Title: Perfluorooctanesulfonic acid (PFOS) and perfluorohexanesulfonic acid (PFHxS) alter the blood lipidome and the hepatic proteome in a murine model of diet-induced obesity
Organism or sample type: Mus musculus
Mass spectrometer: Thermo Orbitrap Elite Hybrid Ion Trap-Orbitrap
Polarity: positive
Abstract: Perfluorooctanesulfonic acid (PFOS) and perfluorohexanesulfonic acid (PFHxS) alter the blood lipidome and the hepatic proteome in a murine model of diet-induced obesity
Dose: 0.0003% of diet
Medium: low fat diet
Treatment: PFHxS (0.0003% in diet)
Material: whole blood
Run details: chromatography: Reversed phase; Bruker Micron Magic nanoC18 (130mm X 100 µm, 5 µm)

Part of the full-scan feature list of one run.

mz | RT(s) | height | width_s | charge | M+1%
540.733 | 295 | 1.1e3 | 42 | - | -
660.683 | 295 | 8.6e2 | 65 | - | -
780.632 | 295 | 7.2e2 | 34 | - | -
878.600 | 297 | 6.7e2 | 40 | - | -
596.132 | 298 | 6.9e2 | 36 | - | -
615.139 | 299 | 1.5e3 | 19 | 1 | 49
523.133 | 299 | 8.0e2 | 19 | - | -
684.203 | 302 | 3.4e3 | 81 | 1 | 60
463.146 | 302 | 3.1e3 | 117 | - | -
527.069 | 302 | 8.2e2 | 43 | - | -
522.113 | 302 | 6.7e2 | 28 | - | -
541.121 | 303 | 4.0e3 | 31 | 1 | 39
428.891 | 303 | 2.3e3 | 7 | - | -
452.870 | 303 | 1.3e3 | 11 | - | -
414.269 | 303 | 6.5e2 | 18 | - | -
465.143 | 303 | 6.4e2 | 40 | - | -
601.088 | 305 | 6.9e2 | 24 | - | -
433.083 | 305 | 6.6e2 | 22 | - | -
884.617 | 307 | 9.1e2 | 40 | - | -
638.701 | 308 | 6.4e2 | 22 | - | -
646.713 | 308 | 6.1e2 | 13 | - | -
758.222 | 310 | 1.1e3 | 68 | - | -
430.888 | 311 | 3.7e3 | 7 | - | -
432.885 | 311 | 3.0e3 | 7 | - | -
428.891 | 311 | 2.1e3 | 7 | - | -
614.179 | 311 | 6.2e2 | 20 | - | -
540.159 | 314 | 7.1e2 | 29 | - | -
802.614 | 320 | 6.2e2 | 20 | - | -
391.284 | 323 | 1.3e3 | 60 | - | -
824.598 | 323 | 7.4e2 | 28 | - | -
430.888 | 338 | 5.1e3 | 7 | - | -
432.885 | 338 | 3.9e3 | 9 | - | -
428.891 | 338 | 2.6e3 | 6 | - | -
434.882 | 338 | 2.0e3 | 7 | - | -
452.870 | 338 | 1.2e3 | 9 | - | -
624.237 | 339 | 6.2e2 | 20 | - | -
616.140 | 342 | 7.2e2 | 32 | - | -
441.298 | 342 | 6.3e2 | 25 | - | -
666.700 | 344 | 1.7e3 | 63 | - | -
464.143 | 345 | 2.4e3 | 170 | - | -
682.665 | 350 | 9.9e2 | 23 | - | -
622.736 | 350 | 6.9e2 | 31 | - | -
759.222 | 350 | 6.6e2 | 50 | - | -
475.003 | 350 | 6.4e2 | 20 | - | -
428.891 | 351 | 1.8e3 | 10 | - | -
374.097 | 352 | 1.0e3 | 44 | - | -
710.664 | 352 | 8.0e2 | 23 | - | -
548.727 | 352 | 6.5e2 | 46 | - | -
786.649 | 354 | 9.0e2 | 59 | - | -
808.631 | 354 | 8.7e2 | 36 | - | -
454.867 | 354 | 8.2e2 | 6 | - | -
357.073 | 357 | 6.7e2 | 93 | - | -
802.615 | 358 | 7.4e2 | 15 | - | -
732.646 | 358 | 7.3e2 | 75 | - | -
704.647 | 360 | 1.1e3 | 70 | - | -
418.995 | 364 | 7.8e2 | 49 | - | -
577.680 | 369 | 6.7e2 | 47 | - | -
430.888 | 371 | 4.3e3 | 7 | - | -
432.885 | 371 | 4.0e3 | 7 | - | -
522.113 | 374 | 7.6e2 | 23 | - | -
357.049 | 374 | 7.2e2 | 103 | - | -
922.563 | 375 | 6.7e2 | 21 | - | -
568.732 | 377 | 1.1e3 | 57 | - | -
404.819 | 377 | 8.3e2 | 24 | - | -
669.675 | 377 | 8.2e2 | 100 | - | -
688.682 | 378 | 1.3e3 | 47 | - | -
428.891 | 379 | 2.0e3 | 15 | - | -
726.629 | 379 | 1.3e3 | 53 | - | -
434.883 | 379 | 1.3e3 | 17 | - | -
452.870 | 379 | 1.2e3 | 16 | - | -
454.867 | 379 | 7.5e2 | 9 | - | -
868.561 | 381 | 9.7e2 | 22 | - | -
874.578 | 381 | 6.7e2 | 59 | - | -
846.579 | 384 | 7.4e2 | 44 | - | -
584.697 | 385 | 1.5e3 | 53 | - | -
546.750 | 385 | 1.4e3 | 63 | - | -
431.092 | 388 | 6.4e2 | 66 | - | -
562.715 | 392 | 1.3e3 | 55 | - | -
811.607 | 392 | 6.2e2 | 39 | - | -
815.214 | 400 | 6.4e2 | 17 | - | -
742.196 | 404 | 8.3e2 | 19 | - | -
759.223 | 404 | 7.2e2 | 12 | - | -
430.888 | 407 | 2.8e3 | 14 | - | -
374.098 | 407 | 8.8e2 | 16 | - | -
452.870 | 407 | 8.1e2 | 10 | - | -
687.202 | 407 | 6.6e2 | 16 | - | -
432.885 | 408 | 2.2e3 | 13 | - | -
428.891 | 408 | 1.6e3 | 7 | - | -
675.692 | 410 | 7.6e2 | 86 | - | -
431.068 | 413 | 7.0e2 | 46 | - | -
584.758 | 413 | 6.1e2 | 69 | - | -
657.762 | 414 | 6.1e2 | 18 | - | -
433.083 | 417 | 6.1e2 | 37 | - | -
868.560 | 421 | 6.1e2 | 24 | - | -
572.785 | 431 | 7.0e2 | 27 | - | -
430.888 | 432 | 4.4e3 | 13 | - | -
432.885 | 432 | 3.7e3 | 12 | - | -
428.891 | 432 | 2.0e3 | 12 | - | -
452.870 | 432 | 1.5e3 | 12 | - | -
454.867 | 432 | 1.3e3 | 13 | - | -
450.874 | 432 | 1.1e3 | 12 | - | -
669.736 | 432 | 8.6e2 | 9 | - | -
618.738 | 434 | 6.9e2 | 37 | - | -
527.744 | 435 | 6.3e2 | 47 | - | -
448.783 | 438 | 8.8e2 | 81 | - | -
523.132 | 438 | 6.4e2 | 9 | - | -
590.714 | 440 | 1.5e3 | 62 | - | -
426.801 | 440 | 6.6e2 | 27 | - | -
447.099 | 440 | 6.4e2 | 30 | - | -
578.741 | 441 | 8.9e2 | 30 | - | -
400.985 | 441 | 6.1e2 | 57 | - | -
714.777 | 442 | 7.4e2 | 43 | - | -
850.752 | 447 | 7.2e2 | 27 | - | -
669.736 | 447 | 6.3e2 | 59 | - | -
844.795 | 447 | 6.1e2 | 17 | - | -
708.760 | 448 | 6.3e2 | 38 | - | -
675.692 | 461 | 6.8e2 | 9 | - | -
373.105 | 472 | 6.4e2 | 136 | - | -
527.804 | 482 | 6.3e2 | 22 | - | -
708.760 | 484 | 8.2e2 | 37 | - | -
736.783 | 484 | 7.5e2 | 26 | - | -
465.144 | 487 | 6.7e2 | 25 | - | -
433.083 | 487 | 6.2e2 | 32 | - | -
572.785 | 488 | 7.4e2 | 27 | - | -
357.073 | 488 | 6.3e2 | 31 | - | -
566.889 | 488 | 6.3e2 | 31 | - | -
374.098 | 492 | 9.4e2 | 27 | - | -
663.719 | 498 | 6.5e2 | 20 | - | -
685.203 | 501 | 1.6e3 | 10 | 1 | 64
615.140 | 501 | 1.3e3 | 35 | 1 | 41
758.222 | 501 | 8.2e2 | 44 | - | -
527.069 | 501 | 7.7e2 | 25 | - | -
564.075 | 503 | 8.7e2 | 17 | 1 | 52
523.133 | 504 | 6.4e2 | 40 | - | -
454.867 | 508 | 1.9e3 | 10 | - | -
714.777 | 511 | 8.1e2 | 62 | - | -
606.825 | 511 | 6.2e2 | 28 | - | -
430.888 | 513 | 4.3e3 | 20 | - | -
428.891 | 513 | 2.6e3 | 20 | - | -
452.870 | 513 | 2.0e3 | 19 | - | -
450.873 | 513 | 9.4e2 | 9 | - | -
793.737 | 513 | 8.3e2 | 39 | - | -
844.735 | 513 | 7.4e2 | 29 | - | -
432.885 | 520 | 3.3e3 | 20 | - | -
434.882 | 520 | 1.7e3 | 17 | - | -
708.759 | 522 | 9.2e2 | 61 | - | -
431.092 | 522 | 8.0e2 | 12 | - | -
923.816 | 522 | 6.2e2 | 20 | - | -
872.758 | 545 | 7.7e2 | 46 | - | -
358.066 | 546 | 9.3e2 | 39 | - | -
844.795 | 546 | 9.0e2 | 48 | - | -
436.870 | 546 | 7.8e2 | 107 | - | -
758.222 | 548 | 6.3e2 | 25 | - | -
844.735 | 549 | 7.3e2 | 9 | - | -
572.785 | 549 | 6.7e2 | 19 | - | -
793.797 | 552 | 1.4e3 | 93 | - | -
657.762 | 552 | 9.3e2 | 32 | - | -
447.123 | 555 | 1.3e3 | 144 | - | -
708.820 | 555 | 1.1e3 | 139 | 1 | 61
923.756 | 555 | 8.1e2 | 53 | - | -
564.074 | 555 | 8.1e2 | 64 | - | -
651.145 | 558 | 1.1e3 | 46 | - | -
742.800 | 558 | 8.7e2 | 61 | - | -
373.105 | 559 | 8.1e2 | 22 | - | -
578.802 | 559 | 6.8e2 | 26 | - | -
533.761 | 559 | 6.1e2 | 13 | - | -
432.885 | 561 | 3.8e3 | 6 | - | -
702.803 | 561 | 1.1e3 | 90 | - | -
974.753 | 561 | 7.5e2 | 42 | - | -
742.740 | 561 | 6.2e2 | 10 | - | -
572.845 | 562 | 1.3e3 | 111 | - | -
917.799 | 562 | 7.4e2 | 89 | - | -
832.822 | 563 | 9.9e2 | 78 | - | -
433.083 | 563 | 6.3e2 | 51 | - | -
434.882 | 565 | 1.4e3 | 19 | - | -
748.756 | 565 | 6.2e2 | 46 | - | -
430.888 | 566 | 3.6e3 | 10 | - | -
428.891 | 566 | 2.0e3 | 20 | - | -
431.068 | 566 | 7.7e2 | 119 | - | -
799.754 | 568 | 7.5e2 | 75 | - | -
1059.731 | 568 | 6.2e2 | 19 | - | -
980.770 | 568 | 6.1e2 | 40 | - | -
452.870 | 571 | 1.2e3 | 16 | - | -
787.781 | 571 | 9.8e2 | 109 | - | -
385.873 | 571 | 6.1e2 | 87 | - | -
974.813 | 571 | 6.0e2 | 19 | - | -
476.842 | 572 | 7.3e2 | 107 | - | -
365.105 | 574 | 1.8e3 | 139 | - | -
696.846 | 574 | 1.1e3 | 119 | - | -
663.779 | 574 | 9.9e2 | 74 | - | -
400.985 | 574 | 8.1e2 | 95 | - | -
652.145 | 574 | 7.6e2 | 123 | - | -
968.796 | 574 | 7.1e2 | 33 | - | -
838.838 | 575 | 1.2e3 | 32 | - | -
566.828 | 575 | 1.2e3 | 110 | - | -
657.823 | 575 | 1.1e3 | 141 | - | -
606.825 | 575 | 8.0e2 | 49 | - | -
929.773 | 575 | 6.8e2 | 103 | - | -
527.804 | 575 | 6.6e2 | 68 | - | -
839.782 | 578 | 6.6e2 | 9 | - | -
703.808 | 578 | 6.5e2 | 30 | - | -
523.133 | 578 | 6.3e2 | 9 | - | -
651.805 | 579 | 1.3e3 | 90 | - | -
794.802 | 579 | 6.1e2 | 15 | - | -
702.864 | 582 | 8.9e2 | 72 | - | -
838.778 | 582 | 8.7e2 | 112 | - | -
1002.778 | 582 | 6.3e2 | 12 | - | -
685.203 | 584 | 1.1e3 | 33 | - | -
669.174 | 584 | 1.1e3 | 22 | - | -
758.222 | 584 | 6.9e2 | 14 | - | -
742.196 | 585 | 8.3e2 | 30 | - | -
781.824 | 588 | 1.0e3 | 81 | - | -
736.783 | 588 | 8.0e2 | 81 | - | -
357.049 | 588 | 6.3e2 | 58 | - | -
454.867 | 589 | 9.0e2 | 26 | - | -
844.795 | 592 | 8.4e2 | 51 | - | -
657.762 | 592 | 6.6e2 | 22 | - | -
787.841 | 597 | 1.1e3 | 123 | - | -
590.774 | 600 | 7.2e2 | 70 | - | -
872.819 | 601 | 6.3e2 | 60 | - | -
651.866 | 604 | 9.7e2 | 49 | - | -
714.776 | 606 | 7.6e2 | 39 | - | -
431.092 | 606 | 6.2e2 | 49 | - | -
736.843 | 607 | 8.7e2 | 77 | - | -
838.778 | 607 | 7.2e2 | 29 | - | -
1059.792 | 608 | 6.4e2 | 25 | - | -
521.848 | 611 | 1.1e3 | 106 | - | -
523.133 | 611 | 7.9e2 | 63 | - | -
356.074 | 619 | 1.4e3 | 119 | - | -
645.849 | 620 | 1.2e3 | 96 | - | -
758.222 | 620 | 7.2e2 | 35 | - | -
441.298 | 620 | 7.2e2 | 32 | - | -
506.087 | 622 | 1.0e3 | 126 | - | -
566.888 | 622 | 9.6e2 | 171 | - | -
968.797 | 622 | 6.2e2 | 20 | - | -
449.114 | 624 | 1.2e3 | 36 | - | -
730.827 | 624 | 6.9e2 | 78 | - | -
601.088 | 626 | 6.9e2 | 25 | - | -
929.773 | 626 | 6.4e2 | 62 | - | -
878.775 | 630 | 6.3e2 | 44 | - | -
838.778 | 632 | 8.4e2 | 22 | - | -
580.124 | 633 | 6.2e2 | 6 | - | -
431.092 | 637 | 6.9e2 | 26 | - | -
741.195 | 646 | 1.1e3 | 10 | - | -
923.816 | 648 | 6.6e2 | 46 | - | -
371.316 | 659 | 6.2e2 | 48 | - | -
430.888 | 661 | 4.5e3 | 6 | - | -
432.885 | 661 | 3.6e3 | 6 | - | -
454.867 | 661 | 1.8e3 | 9 | - | -
452.870 | 661 | 1.4e3 | 16 | - | -
450.873 | 661 | 9.4e2 | 10 | - | -
433.083 | 662 | 6.4e2 | 54 | - | -
702.803 | 665 | 6.8e2 | 54 | - | -
394.083 | 669 | 7.6e2 | 26 | - | -
430.888 | 677 | 3.9e3 | 16 | 1 | 13
428.891 | 677 | 2.2e3 | 14 | - | -
452.870 | 677 | 1.4e3 | 7 | - | -
454.867 | 677 | 1.3e3 | 7 | - | -
450.873 | 677 | 7.8e2 | 7 | - | -
533.191 | 677 | 6.4e2 | 38 | - | -
418.995 | 677 | 6.4e2 | 13 | - | -
434.882 | 678 | 1.2e3 | 16 | - | -
456.864 | 678 | 6.9e2 | 10 | - | -
391.284 | 679 | 1.2e3 | 58 | - | -
394.301 | 679 | 6.3e2 | 14 | - | -
414.270 | 682 | 1.1e3 | 22 | - | -
523.133 | 682 | 7.0e2 | 51 | - | -
393.298 | 684 | 2.1e3 | 20 | - | -
507.084 | 684 | 8.4e2 | 39 | - | -
431.068 | 684 | 6.2e2 | 32 | - | -
917.799 | 690 | 6.8e2 | 26 | - | -
481.834 | 707 | 7.1e2 | 43 | - | -
431.092 | 719 | 7.0e2 | 28 | - | -
357.073 | 719 | 6.3e2 | 31 | - | -
452.870 | 723 | 1.0e3 | 9 | - | -
537.858 | 732 | 6.4e2 | 22 | - | -
452.870 | 736 | 7.5e2 | 12 | - | -
730.827 | 737 | 7.2e2 | 58 | - | -
923.816 | 746 | 6.5e2 | 75 | - | -
430.888 | 752 | 3.6e3 | 10 | - | -
432.885 | 752 | 2.7e3 | 10 | - | -
428.891 | 752 | 1.8e3 | 10 | - | -
434.882 | 752 | 1.3e3 | 19 | - | -
450.873 | 752 | 7.3e2 | 9 | - | -
433.083 | 762 | 6.7e2 | 106 | - | -
616.140 | 762 | 6.0e2 | 61 | - | -
357.049 | 763 | 6.7e2 | 24 | - | -
872.819 | 766 | 6.1e2 | 23 | - | -
441.298 | 768 | 6.5e2 | 27 | - | -
430.888 | 772 | 2.4e3 | 7 | - | -
432.885 | 772 | 1.9e3 | 29 | - | -
702.803 | 784 | 6.6e2 | 9 | - | -
537.858 | 793 | 6.9e2 | 13 | - | -
838.839 | 794 | 6.5e2 | 110 | - | -
702.786 | 807 | 6.4e2 | 17 | - | -
600.869 | 808 | 6.9e2 | 45 | - | -
572.845 | 813 | 6.2e2 | 41 | - | -
596.155 | 817 | 8.2e2 | 50 | - | -
394.301 | 817 | 6.4e2 | 28 | - | -
414.270 | 819 | 1.0e3 | 37 | - | -
866.801 | 819 | 6.2e2 | 20 | - | -
507.084 | 822 | 8.1e2 | 28 | - | -
357.073 | 822 | 6.6e2 | 19 | - | -
371.316 | 823 | 6.1e2 | 23 | - | -
523.133 | 826 | 6.3e2 | 50 | - | -
430.888 | 830 | 2.9e3 | 27 | 1 | 14
358.066 | 830 | 8.2e2 | 50 | - | -
454.867 | 830 | 8.0e2 | 26 | - | -
432.885 | 836 | 2.3e3 | 27 | - | -
428.891 | 836 | 1.4e3 | 23 | - | -
434.882 | 836 | 9.6e2 | 24 | - | -
781.824 | 840 | 9.4e2 | 59 | - | -
652.146 | 840 | 7.2e2 | 17 | - | -
566.812 | 841 | 7.8e2 | 28 | - | -
560.872 | 843 | 1.1e3 | 38 | - | -
376.899 | 843 | 6.8e2 | 53 | - | -
430.914 | 844 | 1.3e3 | 48 | - | -
356.074 | 844 | 1.2e3 | 106 | - | -
465.143 | 844 | 6.2e2 | 27 | - | -
758.222 | 846 | 7.5e2 | 47 | - | -
357.049 | 850 | 6.2e2 | 36 | - | -
507.101 | 870 | 6.8e2 | 20 | - | -
430.888 | 874 | 2.9e3 | 7 | - | -
432.885 | 874 | 2.6e3 | 7 | - | -
428.891 | 874 | 1.4e3 | 13 | - | -
434.882 | 874 | 1.1e3 | 19 | - | -
452.870 | 874 | 9.6e2 | 12 | - | -
441.298 | 874 | 7.6e2 | 94 | - | -
564.075 | 882 | 6.5e2 | 56 | - | -
454.867 | 887 | 1.1e3 | 11 | - | -
601.088 | 890 | 6.1e2 | 7 | - | -
596.133 | 891 | 6.4e2 | 10 | - | -
686.201 | 897 | 8.9e2 | 75 | - | -
523.133 | 899 | 6.6e2 | 62 | - | -
566.828 | 902 | 6.2e2 | 20 | - | -
481.834 | 904 | 9.1e2 | 25 | - | -
509.874 | 904 | 6.3e2 | 60 | - | -
653.125 | 906 | 9.0e2 | 13 | - | -
560.872 | 910 | 9.8e2 | 56 | - | -
537.858 | 912 | 6.8e2 | 152 | - | -
452.881 | 913 | 1.8e3 | 323 | - | -
407.096 | 915 | 6.2e2 | 16 | - | -
702.864 | 916 | 6.9e2 | 22 | - | -
432.885 | 923 | 2.9e3 | 9 | - | -
430.888 | 923 | 2.7e3 | 10 | - | -
428.891 | 923 | 1.4e3 | 9 | - | -
434.882 | 923 | 7.6e2 | 15 | - | -
430.888 | 946 | 3.1e3 | 15 | - | -
454.867 | 946 | 8.2e2 | 13 | - | -
428.891 | 947 | 1.6e3 | 10 | - | -
452.870 | 947 | 9.2e2 | 15 | - | -
434.882 | 950 | 9.9e2 | 15 | - | -
521.848 | 952 | 6.5e2 | 16 | - | -
470.099 | 955 | 6.6e2 | 26 | - | -
414.270 | 956 | 1.0e3 | 107 | - | -
758.222 | 956 | 7.5e2 | 153 | - | -
596.155 | 959 | 1.0e3 | 25 | - | -
393.298 | 962 | 2.4e3 | 53 | 1 | 24
391.284 | 962 | 1.3e3 | 52 | - | -
371.316 | 962 | 9.8e2 | 23 | - | -
565.071 | 964 | 6.5e2 | 65 | - | -
616.140 | 965 | 6.2e2 | 19 | - | -
356.074 | 971 | 8.9e2 | 12 | - | -
454.867 | 974 | 7.9e2 | 27 | - | -
506.087 | 975 | 1.0e3 | 16 | - | -
730.827 | 978 | 6.9e2 | 153 | - | -
465.143 | 978 | 6.5e2 | 46 | - | -
523.133 | 986 | 6.5e2 | 35 | - | -
594.852 | 1003 | 7.5e2 | 65 | - | -
533.191 | 1005 | 6.4e2 | 76 | - | -
669.174 | 1008 | 9.3e2 | 36 | - | -
430.888 | 1014 | 8.2e3 | 6 | - | -
432.885 | 1014 | 5.4e3 | 6 | - | -
428.891 | 1014 | 3.9e3 | 6 | - | -
452.870 | 1014 | 3.0e3 | 7 | - | -
454.867 | 1014 | 2.7e3 | 9 | - | -
434.882 | 1014 | 2.4e3 | 6 | - | -
356.074 | 1024 | 1.0e3 | 30 | - | -
454.868 | 1025 | 1.7e3 | 12 | - | -
452.870 | 1025 | 1.6e3 | 15 | - | -
433.083 | 1025 | 6.4e2 | 30 | - | -
357.049 | 1025 | 6.2e2 | 38 | - | -
436.879 | 1025 | 6.2e2 | 7 | - | -
447.123 | 1030 | 1.4e3 | 231 | - | -
389.178 | 1034 | 9.2e2 | 12 | - | -
651.866 | 1036 | 9.3e2 | 50 | - | -
447.123 | 1049 | 1.1e3 | 9 | - | -
385.293 | 1049 | 8.4e2 | 49 | - | -
596.132 | 1055 | 6.3e2 | 19 | - | -
742.196 | 1060 | 6.7e2 | 52 | - | -
430.888 | 1061 | 3.9e3 | 10 | - | -
432.885 | 1061 | 3.1e3 | 9 | - | -
428.891 | 1061 | 2.4e3 | 7 | - | -
452.870 | 1061 | 1.2e3 | 9 | - | -
434.882 | 1061 | 1.1e3 | 10 | - | -
461.877 | 1062 | 6.1e2 | 13 | - | -
601.088 | 1067 | 7.6e2 | 7 | - | -
616.140 | 1067 | 7.2e2 | 26 | - | -
357.049 | 1070 | 7.1e2 | 16 | - | -
413.266 | 1073 | 1.3e3 | 10 | - | -
